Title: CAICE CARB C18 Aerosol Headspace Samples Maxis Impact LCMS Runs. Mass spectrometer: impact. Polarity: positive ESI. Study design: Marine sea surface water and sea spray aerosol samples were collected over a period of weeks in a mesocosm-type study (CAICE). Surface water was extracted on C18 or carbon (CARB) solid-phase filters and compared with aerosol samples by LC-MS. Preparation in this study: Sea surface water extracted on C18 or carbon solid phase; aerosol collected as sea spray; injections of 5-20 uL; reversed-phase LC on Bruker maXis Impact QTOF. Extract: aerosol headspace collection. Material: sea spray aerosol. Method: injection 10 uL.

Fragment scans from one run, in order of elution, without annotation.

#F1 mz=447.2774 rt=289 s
445.261; 703
428.182; 937
316.175; 752
264.917; 740
251.141; 727
250.093; 814
235.116; 740
225.103; 814
213.088; 999
181.103; 703

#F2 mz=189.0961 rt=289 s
169.076; 184
160.096; 191
159.091; 999
158.081; 193
134.058; 200
132.068; 238
131.062; 193
119.060; 422
117.025; 160
90.120; 153

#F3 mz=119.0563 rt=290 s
93.053; 258
92.050; 999
86.906; 272
80.996; 299

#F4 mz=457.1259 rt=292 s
439.131; 203
411.137; 161
315.090; 173
314.077; 570
313.074; 999
286.084; 163
285.079; 145
146.078; 167
145.077; 791
144.067; 266

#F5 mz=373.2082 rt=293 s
357.194; 935
314.198; 978
310.110; 680
293.136; 978
268.170; 786
227.915; 680
221.107; 765
215.139; 861
141.112; 999
119.059; 701

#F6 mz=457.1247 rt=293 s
441.146; 377
411.137; 205
389.247; 226
315.086; 599
314.078; 495
313.073; 999
285.080; 403
269.081; 449
146.078; 207
145.077; 887

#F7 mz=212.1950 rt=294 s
197.095; 272
194.065; 177
173.965; 236
150.968; 272
149.963; 209
142.956; 545
140.959; 206
132.958; 999
131.950; 162
114.949; 221

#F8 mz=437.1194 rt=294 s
376.138; 198
375.137; 999
333.684; 112
286.077; 294
285.078; 609
265.106; 141
258.085; 184
257.082; 526
217.062; 102
65.098; 112

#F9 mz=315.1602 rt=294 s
299.172; 154
297.163; 891
267.115; 349
240.124; 242
239.118; 736
212.202; 406
211.122; 234
165.091; 999
133.075; 206
123.079; 248

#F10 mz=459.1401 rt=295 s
390.250; 194
389.252; 999
316.089; 251
315.091; 642
314.081; 354
313.070; 521
285.078; 384
270.087; 302
269.084; 491
145.079; 496

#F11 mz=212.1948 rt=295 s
195.096; 227
167.060; 260
150.966; 276
145.075; 271
140.050; 211
132.957; 999
131.947; 318
130.962; 463
123.080; 238
114.946; 211

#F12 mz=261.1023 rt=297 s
243.179; 373
231.114; 192
178.020; 202
160.095; 580
159.093; 999
158.085; 614
157.081; 354
132.070; 275
131.057; 376
98.974; 611
